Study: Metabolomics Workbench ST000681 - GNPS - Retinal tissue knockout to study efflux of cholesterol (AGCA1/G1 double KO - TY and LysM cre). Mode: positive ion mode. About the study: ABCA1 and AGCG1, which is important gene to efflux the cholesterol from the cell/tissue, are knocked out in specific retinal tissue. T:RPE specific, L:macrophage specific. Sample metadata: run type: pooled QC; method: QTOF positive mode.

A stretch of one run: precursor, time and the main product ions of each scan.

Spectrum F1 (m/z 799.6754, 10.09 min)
strong (>30%): 496.4456 522.4618 578.5232 795.7306 799.6817
medium (5-30%): 494.4288 495.4413 521.4570 523.4744 524.4727 549.4923 550.4943 552.5080 577.5219

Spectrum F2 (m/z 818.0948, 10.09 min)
strong (>30%): 795.7300 799.6821
medium (5-30%): 495.4409 496.4453 521.4566 522.4601 550.4921 578.5257
weak (<5%): 524.4772 549.4896 551.4946 552.5026 577.5194 606.5666

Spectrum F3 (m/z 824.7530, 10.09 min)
strong (>30%): 799.6808 824.7536
medium (5-30%): 522.4558 524.4682 525.4691 526.4832 549.4780 550.4852 551.4888 577.5133 578.5151 579.5198 795.7269 818.7242

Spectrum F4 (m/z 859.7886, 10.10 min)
strong (>30%): 559.4739 560.4767 561.4891 562.4915 563.5048 564.5071 585.4886 599.5050 600.5072 601.5214 602.5225 841.7272 842.7339
medium (5-30%): 825.6947

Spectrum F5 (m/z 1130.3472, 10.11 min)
strong (>30%): 859.7587 861.7681 864.7214 980.8605
medium (5-30%): 299.0623 355.0702 356.0700 357.0694 429.0894 430.0880 431.0881 852.7177 980.7789 1113.2944

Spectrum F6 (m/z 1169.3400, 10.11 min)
strong (>30%): 1130.3235
medium (5-30%): 355.0709 429.0894 852.7199 861.7684 864.7198 980.8608 1131.3151 1169.3473
weak (<5%): 356.0724 357.0716 430.0898 431.0849 859.7650

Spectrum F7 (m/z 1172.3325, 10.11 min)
strong (>30%): 1130.3241
medium (5-30%): 861.7574 864.7255 980.8591 1131.3182 1169.3477 1172.3392
weak (<5%): 355.0709 429.0906 430.0937 431.0876 852.7217 859.7477 861.7972

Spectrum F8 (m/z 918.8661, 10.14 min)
strong (>30%): 904.7444
medium (5-30%): 88.1126 884.7794 889.7545 890.7272 890.7964
weak (<5%): 89.1156 577.5197 579.5330 601.5161 603.5311 604.5365 605.5476 901.7771

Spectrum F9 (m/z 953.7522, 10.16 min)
strong (>30%): 953.7432
medium (5-30%): 946.7881 951.7713
weak (<5%): 573.4921 575.5041 599.5058 601.5145 603.5246 625.5215 673.5185 893.6975 934.7899 942.8518

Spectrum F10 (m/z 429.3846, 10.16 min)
strong (>30%): 165.0911
medium (5-30%): 137.0946 149.0948 163.1108 175.1106 177.0902 187.1138 191.1071 205.1202 219.1359 401.3452
weak (<5%): 233.1512 275.1929 359.2975

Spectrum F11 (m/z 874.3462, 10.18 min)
strong (>30%): 574.4913 575.4995 576.5052 577.5088 599.5040 600.5062 601.5095 857.7506
medium (5-30%): 573.4884 578.5214 579.5251 602.5222 603.5261 856.7490

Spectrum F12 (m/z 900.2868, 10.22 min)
strong (>30%): 599.5052 600.5074 601.5134 602.5221 603.5264 883.7681
medium (5-30%): 576.5089 604.5389 605.5418 626.5243 627.5290 865.7606 882.7659 893.7127

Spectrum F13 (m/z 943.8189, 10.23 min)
strong (>30%): 928.7492
medium (5-30%): 88.1125 916.8575 934.8303
weak (<5%): 89.0705 89.1148 612.6093 630.6148 915.7616 929.7766

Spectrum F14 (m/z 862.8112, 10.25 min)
strong (>30%): 523.4727 549.4882 562.4909 563.4975 564.5061 565.5105 577.5176 589.5094 602.5229 603.5270
medium (5-30%): 551.5038 576.5055 588.5073 845.7516

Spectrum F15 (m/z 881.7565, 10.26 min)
strong (>30%): 862.7803 881.7595
medium (5-30%): 561.4874 562.4905 563.4956 564.5074 565.5096 576.5074 577.5094 588.5057 589.5096 602.5204 603.5261 845.7559

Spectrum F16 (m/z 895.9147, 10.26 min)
strong (>30%): 862.7774 881.7592
medium (5-30%): 562.4891 563.4974 564.5074 565.5132 577.5182 603.5250
weak (<5%): 88.1112 588.5055 589.5085 599.5047 602.5267 881.6838

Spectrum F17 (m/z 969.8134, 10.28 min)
strong (>30%): 939.8162
medium (5-30%): 88.1124 854.7345 903.7469 936.8058
weak (<5%): 89.1151 577.5233 578.5243

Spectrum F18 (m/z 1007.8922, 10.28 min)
strong (>30%): 939.8092 969.8679
medium (5-30%): 936.8098 969.7326
weak (<5%): 577.5170 854.7359 881.7518 903.7507

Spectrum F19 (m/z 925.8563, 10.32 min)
strong (>30%): 577.5223 578.5252 603.5384 604.5411 625.5229 626.5262 651.5389 652.5419 908.7848
medium (5-30%): 339.2919 575.5068 576.5098 602.5263 628.5410

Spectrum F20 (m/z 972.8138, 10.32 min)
strong (>30%): 578.5249 603.5399 604.5414 625.5207 626.5270 652.5417 908.7814 925.8098
medium (5-30%): 339.2919 576.5103 577.5234 602.5286 628.5402 651.5389

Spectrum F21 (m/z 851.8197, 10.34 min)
strong (>30%): 369.3533 551.4980 552.5036 553.5115 554.5143 576.5080 577.5125 578.5151
medium (5-30%): 550.4886 575.5046 579.5270 580.5299 606.5451 688.6019

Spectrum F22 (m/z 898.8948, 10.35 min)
strong (>30%): 577.5205 625.5214
medium (5-30%): 269.2277 287.2381 313.2740 339.2903 551.5042 575.5073 599.5058 601.5220 881.7634 889.7990
weak (<5%): 203.1795 579.5337

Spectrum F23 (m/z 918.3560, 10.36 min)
strong (>30%): 613.8915 918.3522
medium (5-30%): 612.8871 614.8997 912.8093 913.3291
weak (<5%): 88.1130 608.8654 609.8698 610.8764 611.9315 615.8970 898.7934 915.4251

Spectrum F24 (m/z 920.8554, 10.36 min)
strong (>30%): 613.8926
medium (5-30%): 612.8886 614.8968 615.8988 616.9023 918.3559 920.8535
weak (<5%): 88.1118

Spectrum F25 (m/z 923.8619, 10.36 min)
strong (>30%): 613.8947 614.8957 615.9011 616.9007 920.8470 921.3558
medium (5-30%): 577.5173 603.5356 612.8923 625.5211 918.3482 920.3622
weak (<5%): 623.5065 920.7320

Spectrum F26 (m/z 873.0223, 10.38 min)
strong (>30%): 537.4873 601.5175 810.7521 857.7620
medium (5-30%): 523.4703 551.5012 565.5230 575.5026 577.5148 599.5040 839.7535
weak (<5%): 509.4576 527.4801 573.4908

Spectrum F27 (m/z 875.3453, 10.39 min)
strong (>30%): 575.5017 576.5051 577.5166 578.5202 601.5173 602.5214 858.7630
medium (5-30%): 263.2372 574.4919 603.5359 604.5341 840.7554 857.7634 873.0018

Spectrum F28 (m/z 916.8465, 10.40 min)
strong (>30%): 612.8854 613.8921
medium (5-30%): 611.8813 614.8958
weak (<5%): 59.0629 610.8785 914.4246

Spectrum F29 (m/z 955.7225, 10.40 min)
strong (>30%): 950.8214
medium (5-30%): 577.5196 603.5357 629.5484 649.5214 651.5353 653.5521 677.5510 933.7828
weak (<5%): 339.2887 575.5048 601.5156 625.5153 627.5363

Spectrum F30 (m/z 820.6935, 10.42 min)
strong (>30%): 369.3541
medium (5-30%): 161.1328 714.6185
weak (<5%): 147.1174 175.1491 189.1629 215.1806 233.2267 243.2097 247.2435 257.2254 259.2434 273.2597 287.2753

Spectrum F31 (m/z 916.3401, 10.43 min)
strong (>30%): 611.8812 612.8884 916.3441
medium (5-30%): 537.4908 563.5069 577.5231 613.8931 836.7753
weak (<5%): 549.4897 551.5073 565.5239 591.5381 610.8743 614.8918

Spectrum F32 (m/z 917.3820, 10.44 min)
strong (>30%): 612.8882 613.8951
medium (5-30%): 611.8835 614.8970
weak (<5%): 610.8766 914.4272

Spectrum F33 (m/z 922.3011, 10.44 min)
strong (>30%): 612.8881 613.8939 917.3533 917.7623 922.3064
medium (5-30%): 611.8805
weak (<5%): 575.5009 577.5214 601.5228 614.9001 615.9058 623.5122 625.5217 649.5239

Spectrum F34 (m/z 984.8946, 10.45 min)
strong (>30%): 922.3077 922.7449 984.8963
medium (5-30%): 102.1283 612.8868 917.3560
weak (<5%): 577.5214 601.5262 613.8937 649.5413 905.7692 917.7699 921.7383 922.0168

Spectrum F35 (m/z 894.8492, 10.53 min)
strong (>30%): 888.7975 891.8080
medium (5-30%): 88.1122 577.5178 589.5178 591.5329 601.5208 603.5428 870.8682
weak (<5%): 551.5057 578.5265 592.5295 615.5427 873.8890

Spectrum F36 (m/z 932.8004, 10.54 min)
strong (>30%): 605.5454 926.8115
medium (5-30%): 74.0973 577.5210 603.5277 625.5198 627.5370 649.5225 653.5502 909.7959
weak (<5%): 341.3022 647.5075 914.8915 928.8032

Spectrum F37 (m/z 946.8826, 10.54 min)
strong (>30%): 946.8790
medium (5-30%): 88.1127 931.7800 932.7803
weak (<5%): 605.5474 625.5176 627.5375 926.8177 943.8605

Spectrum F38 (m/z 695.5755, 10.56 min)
strong (>30%): 577.5199 695.5748
medium (5-30%): 327.2299 580.5375 673.5925
weak (<5%): 369.3522 385.3096

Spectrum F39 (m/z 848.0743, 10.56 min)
strong (>30%): 695.5750
medium (5-30%): 575.5049 577.5205 580.5389 673.5926
weak (<5%): 327.2315 369.3506 549.4925 551.4999

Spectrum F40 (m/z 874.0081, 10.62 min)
strong (>30%): 575.5056 576.5066 577.5199 601.5210 603.5381 859.7817
medium (5-30%): 369.3536 574.4902 579.5355 591.5307 599.5084 600.5084 602.5244 856.7455

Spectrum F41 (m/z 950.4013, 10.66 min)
strong (>30%): 565.5201 838.7867
medium (5-30%): 537.4888 551.5017 579.5360 645.9517 671.5767 950.4132
weak (<5%): 577.5194 593.5526 613.8956 651.5552 677.5681 750.5574

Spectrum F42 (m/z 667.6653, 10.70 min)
strong (>30%): 369.3515 370.3552
medium (5-30%): 161.1321
weak (<5%): 135.1166 147.1164 149.1320 162.1355 175.1478 233.2264 243.2109 244.2143 257.2262 259.2421 287.2735

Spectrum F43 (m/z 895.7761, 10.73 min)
strong (>30%): 890.8191 893.8287 895.7836
medium (5-30%): 577.5164 578.5264 589.5169 591.5362 593.5480 594.5579 603.5357 617.5491 620.5734
weak (<5%): 605.5522 893.7520

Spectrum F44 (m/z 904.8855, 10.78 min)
strong (>30%): 577.5173 603.5323 605.5473 631.5643
medium (5-30%): 265.2516 575.5037 605.1412 606.5866 606.9705 607.3524 607.5604 887.8076 901.9486
weak (<5%): 341.3047

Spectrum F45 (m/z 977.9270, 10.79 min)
strong (>30%): 919.8453 948.8930
medium (5-30%): 948.7938
weak (<5%): 88.1128 603.5356 605.5493 606.5564 677.5674 909.7924

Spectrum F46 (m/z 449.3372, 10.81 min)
strong (>30%): 383.3632 429.3725
medium (5-30%): 59.0633 163.1107 165.0897
weak (<5%): 149.0957 175.1134 177.0901 191.1076 205.1223 219.1389 401.3490 411.3584 449.3340

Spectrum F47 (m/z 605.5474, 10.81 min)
strong (>30%): 429.3725 605.5505
medium (5-30%): 383.3669
weak (<5%): 135.1163 165.0923 175.1137 177.0932 205.1193 265.2504 401.3491 428.0159 429.2365 449.3337 603.6165

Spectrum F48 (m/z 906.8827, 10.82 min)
strong (>30%): 577.5191 579.5346 604.5387 605.5435 606.5539 607.5587
medium (5-30%): 603.5353 608.5696 609.5724 632.5684 633.5798 889.8152
weak (<5%): 578.5220 903.9570

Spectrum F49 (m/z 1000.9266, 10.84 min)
strong (>30%): 909.7928 945.8640 974.9128 988.8505
medium (5-30%): 88.1131 925.7863 988.9336 1000.9268
weak (<5%): 605.5657 873.7612 873.8079 925.7336 971.8428 974.8354

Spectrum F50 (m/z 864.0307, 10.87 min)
strong (>30%): 369.3517 564.5414 590.5583
medium (5-30%): 161.1319 563.5385 577.5176 578.5231 589.5511 668.6348 846.7990
weak (<5%): 147.1157 243.2103 259.2423 287.2733

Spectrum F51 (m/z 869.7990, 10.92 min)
strong (>30%): 563.5400 869.8088
medium (5-30%): 537.5231 577.5180 580.5385 581.5403 582.5426 836.8050
weak (<5%): 369.3534 551.5024 565.5547 579.5367 819.7823 836.6148

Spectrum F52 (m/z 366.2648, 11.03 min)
strong (>30%): 88.1127 301.1425
medium (5-30%): 366.2656
weak (<5%): 149.0235

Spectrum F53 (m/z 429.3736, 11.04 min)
strong (>30%): 413.2664 429.3726
medium (5-30%): 149.0233 163.1109 165.0906 391.2859
weak (<5%): 149.0956 177.0904 191.1051 205.1221 219.1376 279.1597 301.1408 383.3641

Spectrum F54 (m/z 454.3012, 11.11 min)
strong (>30%): 352.2472 352.3590 413.2664 454.3006
medium (5-30%): 101.0614 149.0240 150.0258 151.0294 207.0905 281.1657 301.1438 352.1985
weak (<5%): 159.0668 310.1747

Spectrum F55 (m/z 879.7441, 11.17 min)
strong (>30%): 869.7950 879.7445
medium (5-30%): 397.3828 565.5540 577.5176 579.5364 580.5354 591.5724 606.5486 864.8279
weak (<5%): 578.5197 605.5505 694.5516 869.7259

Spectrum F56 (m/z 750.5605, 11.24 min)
strong (>30%): 369.3510 750.5581
medium (5-30%): 88.1134 149.0230 391.2796 670.6513 702.5477 702.6273
weak (<5%): 243.2123 279.1613 287.2697 670.5666 702.5903 702.7363

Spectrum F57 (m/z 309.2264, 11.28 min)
strong (>30%): 149.0228 150.0266 151.0274
medium (5-30%): 207.0922 281.1667
weak (<5%): 121.0311 122.0296 123.0360 127.0849 167.0354 175.1348 205.0846 206.0912 226.9934

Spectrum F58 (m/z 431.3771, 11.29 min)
strong (>30%): 429.3737
medium (5-30%): 165.0908 431.3796
weak (<5%): 149.0957 163.1119 166.0949 175.1122 177.0906 191.1059 205.1205 219.1367 233.1535 401.3379 411.3654

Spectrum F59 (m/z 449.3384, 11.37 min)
strong (>30%): 59.0624 415.2720 449.3395
medium (5-30%): 302.1444 367.2689 384.3308 415.2223
weak (<5%): 175.1350 313.2055 355.0137 357.1464 384.2916 384.3769 415.3461

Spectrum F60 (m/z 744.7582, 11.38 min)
strong (>30%): 413.2668 671.5753
medium (5-30%): 301.1407 369.3515 370.3588 691.4202 691.6276 744.7618
weak (<5%): 447.4959 449.3271 449.3510 543.5865 691.5070 727.7256

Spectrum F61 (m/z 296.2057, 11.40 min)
strong (>30%): 149.0225
medium (5-30%): 205.0849 279.1584
weak (<5%): 121.0276

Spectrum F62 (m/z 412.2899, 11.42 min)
strong (>30%): 149.0227
medium (5-30%): 167.0347 279.1581 391.2856 395.2654 412.2887
weak (<5%): 59.0507 87.0436 117.0923 121.0278 175.1328 233.1733 367.2690

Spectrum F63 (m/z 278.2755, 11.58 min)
strong (>30%): 143.1533 149.0227 158.0115 176.0219
medium (5-30%): 98.9751 143.1161 194.0311 218.0325 218.0668 236.0806 261.1297
weak (<5%): 88.1123 116.9865 134.9989

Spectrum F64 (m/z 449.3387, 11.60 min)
strong (>30%): 59.0623 449.3379
medium (5-30%): 337.2153
weak (<5%): 176.0189 268.9981 278.2143 301.1351 337.1123 337.2584 337.2902

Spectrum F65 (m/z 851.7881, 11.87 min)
strong (>30%): 851.7838
medium (5-30%): 551.5040 552.5078 577.5211 578.5242
weak (<5%): 549.4911 550.4912 580.5368 606.5547 816.6674 818.6495 834.6818 834.7925

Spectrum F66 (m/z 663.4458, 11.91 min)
strong (>30%): 429.3708 663.4537
medium (5-30%): 165.0904 429.2402 495.2656 551.3282 607.3923
weak (<5%): 163.1109 177.0889 191.1079 205.1218 401.3468 411.3581 439.2008

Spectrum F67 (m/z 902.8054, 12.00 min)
strong (>30%): 603.5345 902.8162
medium (5-30%): 601.5197 605.5497
weak (<5%): 265.2519 575.5025 577.5181 602.5231 604.5358 629.5497 885.7886 885.9353 899.9401

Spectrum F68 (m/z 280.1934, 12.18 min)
strong (>30%): 149.0231 150.0262
medium (5-30%): 121.0285 205.0858 206.0891
weak (<5%): 122.0317

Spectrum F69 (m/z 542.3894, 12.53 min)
strong (>30%): 542.3857
medium (5-30%): 507.3362 525.3633
weak (<5%): 101.0618 175.1329 217.1414 233.1746 243.0168 261.0289 271.0496 277.0252 289.0551 495.3018 524.3627

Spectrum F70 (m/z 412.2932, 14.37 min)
strong (>30%): 59.0512 175.1331 395.2620
medium (5-30%): 87.0427 117.0951 203.1277 213.1634 233.1699 233.1854 261.1837 309.2352 367.2654 384.3310
weak (<5%): 367.2772

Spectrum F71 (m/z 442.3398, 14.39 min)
strong (>30%): 395.2676 412.2858 425.3112 442.3357
medium (5-30%): 59.0507 117.0905 175.1309 233.1712 251.1826 291.2173 367.2573 383.3356 395.2991 412.3109
